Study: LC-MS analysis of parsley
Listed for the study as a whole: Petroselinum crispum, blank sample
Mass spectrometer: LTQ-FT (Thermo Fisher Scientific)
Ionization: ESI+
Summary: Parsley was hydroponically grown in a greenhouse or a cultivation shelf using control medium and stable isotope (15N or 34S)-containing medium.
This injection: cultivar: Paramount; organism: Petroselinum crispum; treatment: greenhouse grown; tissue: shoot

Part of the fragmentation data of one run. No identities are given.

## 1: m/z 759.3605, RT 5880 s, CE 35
mz,intensity
317.267,12
392.421,15
400.183,11
425.346,9
431.699,7
474.468,21
475.244,7
481.174,19
519.612,8
543.016,13
565.365,8
569.417,8
576.628,11
597.761,13
609.367,12
626.300,12
641.775,7
642.672,11
657.557,12
659.421,8
668.619,10
671.782,8
672.532,12
673.501,11
678.919,9
683.303,8
684.838,8
698.553,11
699.598,23
700.601,10
703.099,12
703.769,35
716.548,14
728.926,21
741.682,32
742.745,100

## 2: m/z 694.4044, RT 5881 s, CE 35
mz,intensity
219.047,3
221.142,4
235.054,28
263.049,2
265.055,5
278.962,10
309.096,10
322.989,14
352.682,3
365.178,2
367.003,8
411.006,3
455.024,13
496.468,7
497.129,100
658.078,6
658.953,9
676.577,3

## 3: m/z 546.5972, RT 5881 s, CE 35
mz,intensity
296.302,100
297.326,15
528.229,2
529.306,3

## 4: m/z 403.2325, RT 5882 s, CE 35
mz,intensity
145.131,3
152.944,4
187.008,2
197.143,3
216.919,4
219.030,3
243.043,3
255.142,4
258.853,3
271.226,3
272.985,12
283.169,4
284.191,5
302.912,2
317.323,5
318.187,8
319.121,77
327.318,2
328.835,100
331.188,3
334.991,3
343.223,4
361.075,10
374.731,2
388.358,3

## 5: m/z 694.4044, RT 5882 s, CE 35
mz,intensity
221.189,6
234.976,23
236.092,3
264.936,6
278.941,12
280.035,3
309.050,9
310.166,3
322.960,17
324.144,4
367.010,7
411.031,2
412.999,2
454.962,13
456.181,4
497.039,100
498.214,31
658.068,4
658.995,8
659.872,5
676.951,4

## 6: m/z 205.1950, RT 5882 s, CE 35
mz,intensity
81.038,8
92.902,3
95.039,25
107.042,10
109.078,34
121.041,31
122.998,96
134.961,43
137.106,4
148.989,100
163.087,17
177.104,4
187.195,2

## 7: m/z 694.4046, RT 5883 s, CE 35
mz,intensity
221.148,5
234.928,22
265.057,7
279.105,12
308.982,9
322.932,14
352.933,2
367.112,5
454.961,12
497.091,100
658.138,3
658.934,8
676.632,2

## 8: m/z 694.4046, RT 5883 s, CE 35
mz,intensity
221.172,3
235.013,20
236.073,3
263.124,2
265.139,6
278.959,12
309.005,8
310.068,2
323.013,10
366.983,6
411.083,3
412.829,2
454.951,10
497.097,100
498.098,19
658.321,5
659.016,8
659.928,4
676.846,5

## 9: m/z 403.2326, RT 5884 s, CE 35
mz,intensity
179.164,5
185.153,2
212.841,3
227.264,2
235.063,2
255.272,2
268.702,6
271.251,7
272.937,16
317.078,5
319.203,43
328.876,100
345.747,2
347.239,4
361.152,14
384.321,4
385.155,5
387.131,5

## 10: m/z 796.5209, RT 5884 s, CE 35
mz,intensity
271.100,21
346.930,33
403.204,32
427.054,20
459.974,72
461.116,29
503.266,20
518.942,22
526.623,23
528.391,21
529.168,48
535.044,28
544.667,23
566.215,25
576.755,68
581.484,42
591.140,24
599.438,61
604.729,28
609.142,22
625.059,42
632.595,39
640.667,33
645.478,28
661.422,27
666.166,48
668.914,21
671.395,35
690.661,28
692.341,47
736.688,44
737.357,31
747.421,40
761.226,36
764.470,39
778.338,100

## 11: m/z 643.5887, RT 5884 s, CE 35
mz,intensity
251.301,6
261.270,9
279.202,6
281.155,15
309.163,7
313.203,9
353.249,7
356.292,9
380.337,5
399.406,7
403.358,7
413.382,5
431.326,5
432.873,10
453.368,6
471.207,5
495.207,6
509.171,10
513.095,18
525.552,6
527.523,8
532.525,5
539.203,6
555.457,31
558.342,6
569.385,15
571.191,7
583.298,29
585.388,5
590.453,6
599.475,15
607.725,15
609.428,5
610.928,12
613.357,5
625.387,100

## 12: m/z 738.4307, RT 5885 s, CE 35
mz,intensity
221.143,4
235.058,20
263.005,3
265.069,7
277.050,3
278.983,20
309.251,6
321.033,2
323.017,15
352.798,2
365.272,2
367.011,15
411.026,3
499.054,12
540.674,19
541.305,100
702.430,7
703.181,3
720.881,3

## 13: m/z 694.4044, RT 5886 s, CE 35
mz,intensity
221.067,3
235.007,20
263.129,2
265.005,5
278.882,13
309.031,9
310.047,2
322.976,12
352.834,3
367.004,5
411.046,3
454.993,12
497.099,100
498.213,14
658.207,6
659.036,9

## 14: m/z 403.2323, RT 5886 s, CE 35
mz,intensity
179.210,2
268.914,4
271.195,4
273.011,11
290.329,3
317.015,3
319.255,46
328.334,12
329.018,100
361.103,10
375.309,3
385.368,6

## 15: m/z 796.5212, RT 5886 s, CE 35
mz,intensity
282.067,12
309.218,8
422.364,9
428.359,20
437.356,24
466.270,10
487.556,24
519.422,26
554.024,11
557.820,11
608.466,21
614.322,20
616.371,16
622.042,10
623.647,9
626.580,12
630.472,24
634.134,13
644.430,35
645.120,34
655.833,15
659.168,17
666.485,18
677.048,9
678.903,16
692.204,8
708.478,32
709.565,28
713.021,15
716.148,26
735.505,13
752.408,9
760.642,27
761.550,49
778.425,100
779.039,15

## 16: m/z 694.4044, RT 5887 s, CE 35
mz,intensity
219.015,3
222.238,3
223.142,9
234.926,41
235.904,18
237.020,11
265.110,5
266.038,7
267.139,4
276.994,4
279.127,11
280.043,7
281.004,5
310.105,8
311.164,9
322.373,3
323.070,16
324.095,8
325.147,6
350.826,3
352.142,3
366.989,10
368.009,5
368.909,3
413.343,4
455.081,13
456.093,11
457.085,7
497.065,100
498.168,99
499.169,73
659.005,3
659.789,12
660.799,17
677.944,7
678.952,7

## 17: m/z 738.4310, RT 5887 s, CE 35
mz,intensity
221.177,4
235.082,18
265.083,7
278.943,18
309.135,8
322.986,11
352.958,2
366.988,11
411.026,3
499.083,12
541.120,100
702.929,7

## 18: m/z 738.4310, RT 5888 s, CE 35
mz,intensity
221.052,2
234.962,19
265.021,7
277.122,2
278.956,17
308.977,10
322.354,2
323.016,10
366.998,12
499.012,13
541.053,100
542.174,20
702.773,10
703.798,3

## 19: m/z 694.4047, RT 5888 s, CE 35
mz,intensity
221.129,4
222.101,4
222.996,6
233.999,3
234.970,29
236.045,10
237.038,9
265.005,6
266.096,4
267.076,5
278.904,16
279.944,8
280.987,5
309.153,8
310.221,8
311.113,7
323.157,20
324.281,6
325.082,5
353.873,4
366.353,3
367.057,9
368.077,3
369.186,4
411.050,3
411.863,3
455.015,16
456.134,13
457.068,3
497.066,85
498.160,100
499.221,60
659.722,15
660.805,19
677.709,3
678.560,2

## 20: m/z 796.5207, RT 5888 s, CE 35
mz,intensity
229.057,18
275.049,21
283.327,28
292.156,28
329.253,15
383.173,13
420.398,17
451.341,18
463.174,41
496.236,28
526.199,36
546.866,79
564.095,19
564.859,13
572.561,29
576.399,45
585.961,34
594.095,21
598.772,16
605.520,26
607.231,36
616.575,53
628.504,21
630.000,33
658.202,33
666.538,23
673.731,36
710.357,14
736.322,100
737.178,35
754.629,14
759.966,25
764.527,19
775.626,13
777.900,44
778.547,17

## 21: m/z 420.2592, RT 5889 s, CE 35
mz,intensity
162.020,8
165.147,8
167.173,5
208.110,10
214.152,5
225.819,8
231.016,7
232.864,9
248.193,10
253.040,28
270.911,10
274.126,6
284.139,7
285.045,7
291.188,8
296.242,5
302.137,6
316.963,18
318.225,18
335.275,13
336.284,30
337.953,16
347.322,13
357.320,7
359.418,8
360.316,22
362.155,21
364.194,13
367.446,14
371.103,5
374.296,100
379.047,21
392.684,12
401.350,29
402.344,87
405.292,36

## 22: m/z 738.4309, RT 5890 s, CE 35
mz,intensity
221.129,4
232.942,2
235.005,19
265.101,6
278.923,16
309.003,9
323.076,10
366.994,10
410.897,3
499.000,11
541.042,100
702.907,7

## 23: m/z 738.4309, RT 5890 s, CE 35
mz,intensity
221.139,5
234.934,21
235.955,2
264.896,7
278.974,17
279.942,3
309.018,7
322.919,13
323.876,2
366.972,12
368.100,3
498.948,11
499.987,4
541.095,100
542.170,27
702.527,3
703.260,7
704.215,2

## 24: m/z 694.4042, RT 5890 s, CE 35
mz,intensity
221.053,6
222.075,4
223.057,4
234.968,34
235.989,15
237.036,11
263.168,3
265.059,6
266.052,4
267.043,8
277.209,3
278.251,3
278.976,16
280.169,14
281.180,6
309.082,6
310.057,13
310.989,13
322.895,20
324.004,15
325.127,8
353.969,3
366.906,12
368.120,3
413.059,3
455.085,14
456.027,6
457.226,8
496.505,11
497.115,90
498.118,100
499.133,75
659.959,20
660.829,18
677.519,4
678.482,6

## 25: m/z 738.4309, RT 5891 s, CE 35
mz,intensity
234.111,4
235.008,30
236.068,5
237.031,19
265.079,7
266.039,4
278.915,29
280.204,7
281.042,11
309.170,14
309.937,6
311.061,4
322.963,12
324.113,6
354.980,5
366.950,18
368.013,11
369.226,4
411.226,14
413.335,6
483.398,4
485.364,3
499.118,6
500.372,12
501.262,3
541.134,100
542.065,87
543.107,89
590.793,3
608.247,4
679.738,3
703.120,7
704.355,23
704.988,14
722.038,10
722.906,9

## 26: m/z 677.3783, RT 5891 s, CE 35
mz,intensity
232.854,13
293.012,15
323.317,14
337.405,17
340.957,12
358.222,13
360.998,20
396.945,29
407.392,23
411.198,15
423.328,14
463.286,15
469.028,27
493.142,14
507.572,17
513.472,13
515.437,21
533.575,19
547.313,17
549.544,20
551.513,17
559.521,19
565.289,21
575.450,27
591.574,17
603.263,30
616.924,65
617.591,57
618.429,14
619.639,22
634.866,15
641.908,26
645.072,12
658.480,16
659.491,100
660.188,13

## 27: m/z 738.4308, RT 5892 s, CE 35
mz,intensity
221.100,3
234.971,22
236.111,4
265.001,5
277.168,2
278.907,22
280.108,4
309.022,7
309.985,3
322.934,14
323.947,2
352.870,2
353.908,2
366.974,11
368.165,4
411.096,4
498.448,2
499.101,9
500.128,6
541.106,100
542.190,54
702.885,5
703.761,4
721.050,3

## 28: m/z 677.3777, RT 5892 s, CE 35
mz,intensity
227.132,12
253.014,25
267.073,20
288.309,16
347.232,40
368.270,11
381.017,21
417.354,15
445.399,16
446.034,16
461.178,18
461.911,12
469.267,11
489.557,28
513.195,18
517.387,37
519.493,13
521.375,15
533.490,15
561.502,11
563.085,15
575.122,32
575.891,17
600.985,16
617.385,100
618.297,12
619.709,13
623.720,14
627.644,15
630.981,34
635.413,14
643.419,11
645.800,37
659.025,94
659.713,34
660.595,11

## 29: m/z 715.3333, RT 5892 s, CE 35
mz,intensity
251.122,28
267.293,37
270.913,28
281.276,32
385.270,81
401.304,30
413.294,49
423.227,31
431.362,44
433.022,45
435.415,58
459.434,27
469.352,29
485.453,31
509.295,44
519.432,68
523.533,49
547.245,38
557.440,73
566.524,30
627.335,67
636.800,48
641.236,54
647.053,42
651.105,38
654.636,57
656.709,66
660.591,38
664.428,27
669.263,28
670.422,46
671.894,38
696.240,100
697.054,28
697.733,55
698.742,35

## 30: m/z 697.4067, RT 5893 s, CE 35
mz,intensity
223.025,9
235.047,29
236.072,11
236.906,14
238.026,9
268.064,8
280.160,7
281.148,5
311.143,11
312.069,10
323.270,13
324.218,6
325.111,11
326.225,5
353.794,5
355.012,5
365.224,5
366.983,8
368.127,8
370.363,8
396.699,6
415.144,4
456.025,7
457.141,18
458.017,5
497.059,67
498.172,100
499.160,69
500.179,58
565.281,5
567.171,5
623.281,8
660.236,14
661.084,25
661.761,23
679.176,14

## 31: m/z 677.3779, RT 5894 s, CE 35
mz,intensity
324.669,29
329.348,13
377.380,14
391.232,23
393.439,18
397.358,17
401.274,30
405.275,61
407.303,28
429.223,22
459.861,17
487.523,25
491.394,18
501.595,43
503.520,14
520.538,14
529.484,16
547.286,17
560.628,17
562.233,33
573.543,18
577.038,22
587.539,25
588.693,14
589.306,19
591.249,16
602.573,22
603.366,24
617.308,72
619.217,85
631.691,14
633.654,17
641.618,17
645.173,20
658.472,42
659.409,100

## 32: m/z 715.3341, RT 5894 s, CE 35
mz,intensity
237.041,20
409.425,26
411.428,27
419.292,28
427.395,23
437.246,68
441.216,34
465.359,40
466.945,21
491.407,57
493.189,41
515.454,19
519.458,100
522.805,31
535.274,27
550.200,21
551.299,22
569.252,22
585.325,46
601.244,29
625.456,22
626.482,30
627.630,39
641.212,28
654.913,30
655.794,42
657.626,37
669.598,33
671.528,22
676.782,19
678.624,40
679.322,26
683.384,28
685.331,24
687.856,33
697.363,74

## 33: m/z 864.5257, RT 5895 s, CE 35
mz,intensity
340.389,3
351.089,3
441.158,2
447.437,6
465.336,3
483.188,10
501.391,18
509.181,2
518.946,12
545.226,3
568.186,2
574.359,3
589.280,3
593.242,3
606.345,3
611.454,5
630.417,3
665.223,12
682.222,4
682.980,88
689.390,4
692.338,5
700.137,2
701.882,2
714.029,4
739.160,4
743.285,19
753.010,4
792.425,3
793.234,7
804.059,6
811.282,6
828.435,5
829.233,17
846.437,16
847.196,100

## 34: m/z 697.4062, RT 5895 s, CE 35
mz,intensity
235.116,27
235.952,12
236.965,25
266.194,4
267.015,15
267.910,8
278.901,10
279.790,8
280.990,9
309.033,7
310.172,8
311.093,16
312.002,12
322.910,12
323.955,25
366.440,5
368.312,4
368.971,9
395.718,4
411.155,4
416.075,4
454.989,6
456.145,14
456.881,10
497.083,61
498.141,100
499.156,92
500.079,48
619.674,5
637.395,6
649.809,4
659.946,4
661.144,15
662.010,21
678.719,8
679.667,12

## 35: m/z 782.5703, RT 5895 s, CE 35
mz,intensity
221.185,34
255.035,20
269.085,22
271.065,25
283.264,20
333.389,35
367.052,84
377.367,18
412.247,21
495.260,35
503.560,36
506.674,23
520.567,36
522.277,28
532.745,28
534.427,45
543.201,18
571.305,17
575.164,18
577.459,18
585.257,79
593.076,19
620.255,21
636.543,17
637.761,20
639.852,20
658.912,19
664.526,27
670.413,94
675.760,26
692.264,20
708.436,23
715.213,19
747.293,28
764.266,100
764.985,32

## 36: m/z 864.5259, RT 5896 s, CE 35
mz,intensity
249.221,2
263.274,4
315.231,3
329.217,8
419.385,5
439.425,4
465.459,5
483.327,16
501.359,27
518.319,5
519.293,13
521.196,3
529.030,2
548.268,5
595.473,2
604.843,5
611.464,2
647.612,12
665.164,34
676.032,3
683.056,93
713.504,3
743.355,7
790.537,4
793.572,5
803.987,2
811.364,9
820.039,2
820.690,5
828.730,13
846.421,38
847.266,100

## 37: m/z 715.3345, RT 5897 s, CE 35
mz,intensity
325.239,24
354.242,25
363.430,37
367.259,25
449.190,30
451.179,31
469.251,51
475.178,32
491.054,24
499.370,28
505.593,33
513.216,32
519.357,73
527.652,36
533.275,33
537.663,25
581.478,39
585.297,32
591.413,44
599.171,22
600.772,35
610.443,34
623.685,26
627.427,77
633.575,37
647.249,27
648.071,26
652.187,24
654.573,77
671.433,26
678.670,38
679.446,70
680.670,34
696.773,100
697.564,90
698.552,60

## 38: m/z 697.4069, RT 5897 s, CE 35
mz,intensity
220.124,4
234.964,38
236.086,13
237.078,17
265.072,5
266.096,4
267.123,10
278.950,11
280.894,10
310.069,6
311.016,12
312.323,3
321.110,5
322.908,16
324.154,11
325.130,7
353.062,3
367.173,5
369.034,5
370.208,4
411.979,4
412.763,5
455.137,7
456.209,6
457.081,11
457.871,3
497.099,69
498.051,100
499.136,99
500.125,57
637.064,5
659.428,4
660.362,5
661.119,13
661.914,12
678.790,9

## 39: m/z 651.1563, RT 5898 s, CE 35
mz,intensity
191.120,2
235.001,3
271.063,100
367.248,3
403.245,2
411.060,2
433.212,4
453.042,20
454.142,2
475.189,5
519.148,66
565.190,6
614.665,5
632.431,2
633.272,2

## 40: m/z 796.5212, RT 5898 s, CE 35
mz,intensity
236.117,41
253.218,26
276.057,32
298.052,33
312.862,27
343.404,25
353.049,29
381.831,51
419.360,20
443.255,65
451.433,23
453.248,25
469.243,20
471.415,21
515.516,29
516.996,24
519.355,22
543.458,19
551.226,25
553.500,45
563.327,38
565.366,48
591.514,23
595.260,28
607.372,57
633.776,100
635.721,23
651.470,28
699.387,21
709.551,29
711.065,24
723.267,29
736.473,23
747.532,32
749.642,18
779.304,26
